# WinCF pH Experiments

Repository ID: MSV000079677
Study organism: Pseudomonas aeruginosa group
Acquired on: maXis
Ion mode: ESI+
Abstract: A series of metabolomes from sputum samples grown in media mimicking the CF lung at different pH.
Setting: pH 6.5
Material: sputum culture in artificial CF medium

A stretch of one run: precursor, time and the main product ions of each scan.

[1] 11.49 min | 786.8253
strong (>30%): 184.125
medium (5-30%): 124.121 125.125 185.127 279.179 466.670 482.665 508.711 510.709 511.709 783.048 784.822 786.823
weak (<5%): 110.105 125.040 126.139 147.023 164.055 179.881 206.953 251.266 305.302 410.480 462.508 542.671 645.759 659.793 661.798

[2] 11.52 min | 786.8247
strong (>30%): 184.126
medium (5-30%): 124.123 125.163 137.172 137.834 166.139 185.125 466.680 510.708 698.876 786.832
weak (<5%): 163.086 167.102 179.165 184.170 186.134 189.220 193.043 195.120 289.315 313.379 572.738 784.907

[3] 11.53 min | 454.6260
strong (>30%): 95.111 100.107 149.176 151.139 179.166 187.092 191.127 196.226 254.058 320.890 394.465 399.734 406.744 419.171 430.039 437.716

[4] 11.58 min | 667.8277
strong (>30%): 211.263 248.307 282.355 300.372 482.651 510.703 511.705 630.787 631.801 652.804
medium (5-30%): 107.112 109.133 124.122 145.118 189.169 194.231 212.264 223.128 283.347 285.345 311.369 323.118 324.220 510.780 512.700 512.775 618.782 649.891

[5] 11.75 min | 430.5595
strong (>30%): 97.128 110.101 124.118 125.132 145.121 151.116 156.180 159.010 183.147 200.124 211.156 216.184 233.136 246.288 259.140 295.715 305.824 308.126 311.275 313.182 357.287 359.304 363.052 365.222 373.302 387.435 428.049 428.905

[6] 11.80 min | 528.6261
strong (>30%): 254.320 525.656 526.660 528.625
medium (5-30%): 109.117 124.104 151.110 161.159 185.132 198.245 226.287 233.254 258.314 268.337 269.337 273.331 277.249 292.205 321.284 332.356 347.344 403.415 452.550 481.393 485.401 509.933 526.555 526.609

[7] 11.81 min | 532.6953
strong (>30%): 532.696
medium (5-30%): 125.120 125.143 125.163 151.138 166.183 207.079 270.724 274.192 287.202 321.401 331.650 370.453 386.824 399.387 442.525 452.674 485.545 487.515 512.668 512.969 514.677 529.518 529.554 529.708 530.689 530.743 530.804

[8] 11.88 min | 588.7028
strong (>30%): 588.699
medium (5-30%): 90.998 124.123 136.124 137.151 196.063 209.212 221.204 235.988 265.290 267.817 277.256 288.352 365.450 377.450 447.355 459.441 460.464 493.719 500.505 510.711 530.639 545.832 571.745 585.492 585.627 586.737 586.781

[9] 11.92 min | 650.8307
strong (>30%): 102.087 108.113 140.909 182.184 197.219 203.177 211.261 221.760 271.089 277.328 300.376 301.150 314.375 337.215 347.378 355.218 466.664 467.677 468.686 523.635 538.744 600.776 646.773 647.805 647.843 648.807 648.900 650.836

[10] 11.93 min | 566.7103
strong (>30%): 107.112 158.172 205.256 282.857 465.656 510.704 520.726 548.682 564.760
medium (5-30%): 109.119 135.158 136.161 145.171 148.869 266.976 283.288 483.665 519.680

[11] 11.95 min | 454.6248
strong (>30%): 124.120 127.088 139.151 155.116 182.110 200.255 230.277 250.188 377.316 389.230 434.014 437.371 452.053

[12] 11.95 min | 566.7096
strong (>30%): 62.903 109.142 121.132 163.044 173.983 175.170 217.246 237.258 264.878 265.151 297.360 482.711 492.693 510.708 518.690 520.716 530.673 548.708 549.693 564.726 564.801

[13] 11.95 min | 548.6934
strong (>30%): 149.022 171.079 252.864 265.027 294.359 492.689 504.686 508.688 510.701 511.707 530.700 532.092 532.684 534.698 545.735 546.686 546.718
medium (5-30%): 109.136 175.212 223.764 261.263 273.267 295.267 510.532 532.732

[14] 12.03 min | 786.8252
strong (>30%): 184.125
medium (5-30%): 106.142 124.121 125.115 172.895 173.177 184.089 184.167 185.129 249.250 251.259 441.378 466.675 508.670 510.706 511.715 519.572 525.516 588.706 601.687 627.708 649.699 666.693 691.389 764.773 783.779 784.945 786.824

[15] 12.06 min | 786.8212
strong (>30%): 184.125
medium (5-30%): 115.144 124.121 185.124 223.201 279.178 508.718 510.704 783.797 784.783 785.074 786.825
weak (<5%): 52.933 101.127 133.127 164.078 216.983 221.070 239.082 267.068 281.208 466.673 481.695 498.685 508.675 512.723 782.816 783.038

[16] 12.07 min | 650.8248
strong (>30%): 101.097 121.134 139.125 141.135 143.124 163.190 166.136 217.194 230.124 251.937 252.227 263.054 301.377 382.405 397.415 425.316 495.711 510.702 512.701 538.760 564.770 588.692 589.688 589.735 630.784 648.795 648.828 650.821

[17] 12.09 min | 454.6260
strong (>30%): 137.141 177.073 185.031 190.051 201.254 210.946 246.002 249.045 254.791 273.332 299.282 355.416 422.017 448.199

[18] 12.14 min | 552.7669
strong (>30%): 492.699 510.711 534.716 550.782 552.765
medium (5-30%): 124.122 129.153 177.162 177.223 179.170 209.141 248.978 283.739 299.168 350.343 464.654 465.659 482.673 483.665 493.703 494.697 496.702 508.690 509.695 511.698 520.259 535.715 550.973

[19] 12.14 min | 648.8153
strong (>30%): 97.047 138.141 138.997 175.148 263.869 369.155 482.670 520.743 646.823
medium (5-30%): 91.072 137.982 143.123 183.149 227.047 293.292 303.246 367.407 379.347 452.464 466.308 480.692 510.717 514.696 534.706 538.757 545.374 632.802 644.736

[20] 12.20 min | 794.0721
strong (>30%): 508.691
medium (5-30%): 154.167 162.180 165.153 184.129 184.147 185.182 217.012 231.256 260.217 269.196 289.289 323.380 383.132 385.306 400.724 466.665 483.662 492.705 509.692 509.749 510.766 511.706 511.767 522.749 524.726 666.686 694.741

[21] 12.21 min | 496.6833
strong (>30%): 494.704 496.683
medium (5-30%): 478.661 479.667 494.777
weak (<5%): 97.129 132.133 147.156 181.183 199.043 212.259 253.282 257.090 319.100 331.271 359.260 394.203 403.390 425.376 465.320 480.677 493.691

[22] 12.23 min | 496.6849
strong (>30%): 494.702 496.686
medium (5-30%): 111.152 478.665 479.676
weak (<5%): 110.087 116.990 137.174 192.016 224.161 253.913 256.928 333.723 411.901 419.029 466.514 493.694 493.774

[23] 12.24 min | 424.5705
strong (>30%): 109.134 111.122 113.124 121.109 126.125 126.165 156.101 172.219 173.221 186.236 201.257 203.179 217.273 222.180 235.154 239.153 253.314 255.124 281.261 293.934 299.196 313.254 321.239 410.712 422.373

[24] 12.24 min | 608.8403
strong (>30%): 84.080 95.115 98.096 101.087 119.122 121.136 124.121 127.120 133.134 163.164 313.363 375.200 437.447 480.653 482.652 492.688 506.700 508.687 509.700 521.729 526.806 538.735 554.750 555.767 606.752 606.827 606.866 608.844

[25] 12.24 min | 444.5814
strong (>30%): 109.103 121.116 124.121 125.124 148.133 157.189 163.192 166.136 172.215 177.213 179.142 181.803 190.216 221.168 222.044 249.139 288.229 301.225 311.227 311.322 344.213 345.291 358.413 378.372 399.353 438.225 441.469

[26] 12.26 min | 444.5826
strong (>30%): 118.057 127.120 127.147 132.138 175.126 175.155 176.046 199.226 254.208 313.248 339.102 371.367 402.431 403.480 440.284 442.293

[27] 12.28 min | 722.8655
strong (>30%): 184.124 720.024 720.843 722.861
medium (5-30%): 121.138 149.023 155.147 185.134 211.232 296.257 341.394 373.331 464.538 468.690 473.329 482.665 483.675 510.702 511.711 552.487 578.684 579.713 605.724 718.961 719.025 719.857 720.705 721.033

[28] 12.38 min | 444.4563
strong (>30%): 444.456
medium (5-30%): 97.064 238.732 401.332 412.741
weak (<5%): 117.071 192.111 193.137 227.110 233.111 241.053 249.144 254.183 263.254 281.018 283.031 293.129 296.337 311.104 319.213 345.182 373.229 375.094 387.288 389.172 401.766 438.355 442.301

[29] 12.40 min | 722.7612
strong (>30%): 184.100 719.923 722.756
medium (5-30%): 113.146 124.132 130.119 134.108 174.174 216.090 219.084 264.304 266.290 333.327 441.499 467.563 479.323 524.635 577.598 578.612 579.635 585.590 591.564 605.639 627.604 718.922 719.051 719.768 720.748

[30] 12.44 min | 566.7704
strong (>30%): 192.208 236.297 284.305 464.654 478.671 506.721 508.703 510.702 520.738 564.769
medium (5-30%): 108.000 179.109 197.131 200.042 239.237 292.976 297.074 327.288 336.309 482.655 492.696 497.695 521.820 524.722 534.761 563.752

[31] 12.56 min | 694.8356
strong (>30%): 694.837
medium (5-30%): 121.124 133.120 172.163 184.129 186.204 231.051 239.202 292.073 292.338 309.366 313.308 313.354 323.396 326.313 440.533 482.667 484.674 495.703 510.710 511.700 525.714 535.772 690.972 691.822 692.757 692.853 692.999

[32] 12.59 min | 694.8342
strong (>30%): 482.673 691.995 694.834
medium (5-30%): 96.948 154.125 158.139 162.150 233.241 267.111 283.209 308.177 309.365 311.385 315.381 372.814 412.495 457.343 482.774 494.704 510.719 521.742 523.619 524.744 551.689 634.783 652.774 692.830 692.991

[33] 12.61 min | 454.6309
strong (>30%): 104.035 140.179 158.955 172.183 214.233 215.165 216.988 226.850 245.216 248.790 253.045 255.203 291.312 348.219 384.285 394.442 415.391 437.685 437.822 440.263 452.672

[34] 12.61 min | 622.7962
strong (>30%): 80.091 109.135 112.121 117.093 121.139 121.154 134.131 150.132 151.128 179.166 183.233 240.195 314.363 323.234 325.328 340.395 355.011 366.449 425.234 493.684 510.708 520.734 521.748 536.732 604.777 606.836 619.784 620.723

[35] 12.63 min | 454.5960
strong (>30%): 111.142 135.931 180.832 200.247 202.259 217.148 226.833 228.272 232.191 251.062 254.970 256.317 302.248 330.245 357.385 409.320 415.404

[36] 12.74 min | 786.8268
strong (>30%): 184.125
medium (5-30%): 59.931 62.012 147.020 149.068 158.070 162.155 185.139 221.197 249.215 249.265 251.193 482.677 494.708 494.804 495.710 510.703 510.952 524.755 577.680 724.711 783.923 784.797 784.934 786.822
weak (<5%): 166.139 167.145 249.180

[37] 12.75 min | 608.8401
strong (>30%): 482.665 510.711 511.704 520.728 538.729 605.753
medium (5-30%): 69.979 133.122 152.154 167.201 218.209 250.994 267.210 280.341 300.373 317.285 393.281 482.786 483.676 492.694 495.700 520.787 522.761 536.724 540.768 566.779 578.697 608.840

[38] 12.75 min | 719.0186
strong (>30%): 536.722 575.660 717.002 719.013
medium (5-30%): 101.088 125.115 156.183 176.159 181.133 184.127 211.232 245.291 309.356 359.283 404.058 410.486 482.653 493.217 494.701 494.736 495.705 522.761 575.755 576.667 577.680 578.687 591.659 592.664

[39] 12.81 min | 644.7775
strong (>30%): 644.780
medium (5-30%): 108.007 109.105 111.120 111.143 124.121 126.087 164.171 166.141 177.981 204.124 227.090 280.345 341.402 403.483 419.485 429.380 482.664 494.722 510.704 537.740 572.487 582.688 585.023 592.950 642.731 642.779 642.828

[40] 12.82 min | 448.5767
strong (>30%): 105.093 124.122 125.126 149.034 153.149 166.144 175.081 177.062 178.183 199.116 235.264 261.145 262.252 273.079 279.224 306.329 315.270 370.344 376.383 401.381 401.455 402.426 407.306 444.997
medium (5-30%): 303.302

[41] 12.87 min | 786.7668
strong (>30%): 184.112 185.115
medium (5-30%): 135.147 137.128 151.121 155.042 164.051 173.194 184.140 195.040 267.293 275.260 355.381 455.967 479.906 494.673 495.678 510.665 522.735 536.701 592.664 649.652 669.380 674.787 723.717 783.855 784.861 786.759

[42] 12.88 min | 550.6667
strong (>30%): 254.300 282.337 283.336 492.582 550.668
medium (5-30%): 156.148 162.063 163.158 177.070 180.112 200.215 226.269 245.097 256.281 264.284 264.306 268.317 269.325 302.333 308.349 483.673 493.590 494.599 495.604 510.601 520.609 521.625 548.610

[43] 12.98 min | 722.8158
strong (>30%): 722.815
medium (5-30%): 120.993 124.119 126.121 126.161 183.177 184.112 187.144 188.152 189.155 197.158 198.025 204.176 494.673 495.681 496.679 510.669 511.671 537.684 539.694 578.644 627.682 628.661 666.639 667.621 718.963 719.975 720.974

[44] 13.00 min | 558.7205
strong (>30%): 556.741 558.720
medium (5-30%): 117.125 123.077 123.149 163.143 166.140 166.166 199.155 221.066 221.909 230.156 275.202 297.363 305.303 306.903 348.256 353.301 355.161 361.392 380.451 383.287 432.955 498.561 511.473 514.729 550.246 555.728

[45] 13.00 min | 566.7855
strong (>30%): 70.051 492.696 510.698 511.714 520.728 521.741 548.726 564.795 566.785
medium (5-30%): 111.102 130.878 151.079 154.141 166.148 193.066 219.146 231.942 240.220 258.060 464.657 465.733 476.660 504.433 508.726 522.717 549.800 564.672 564.767

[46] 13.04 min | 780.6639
strong (>30%): 147.004 184.099 721.579 722.585 723.596 724.590 780.666
medium (5-30%): 118.138 124.106 124.947 161.152 168.164 185.141 206.041 264.307 344.406 361.317 390.355 424.389 480.653 489.585 539.667 577.744 581.175 597.573 644.693 683.695 778.654

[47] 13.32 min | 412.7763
strong (>30%): 337.205 371.263
medium (5-30%): 104.108 184.071 214.917 232.927 250.935 254.958 265.271 273.943 289.154 319.193 321.202 338.206 338.249 339.218 341.196 343.196 355.219 357.228 359.251 362.261 371.768 380.267 380.771 381.281 393.263 393.790

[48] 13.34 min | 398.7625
strong (>30%): 124.999 184.073 319.192 337.206 337.253 339.217 371.763
medium (5-30%): 104.108 109.101 133.965 214.917 232.929 255.997 264.273 265.269 297.872 315.877 321.211 331.212 335.185 338.209 340.225 355.216 357.234 362.247 367.084 370.252 370.734

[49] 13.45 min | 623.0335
strong (>30%): 250.942 289.942 310.925 327.942 382.834 415.962 433.417 448.413 460.925 471.795 476.973 477.991 478.063 488.938 518.699 521.869 523.873 541.042 558.027 589.217 604.099 604.539 609.446 621.087 623.032
medium (5-30%): 252.962 309.945 391.977
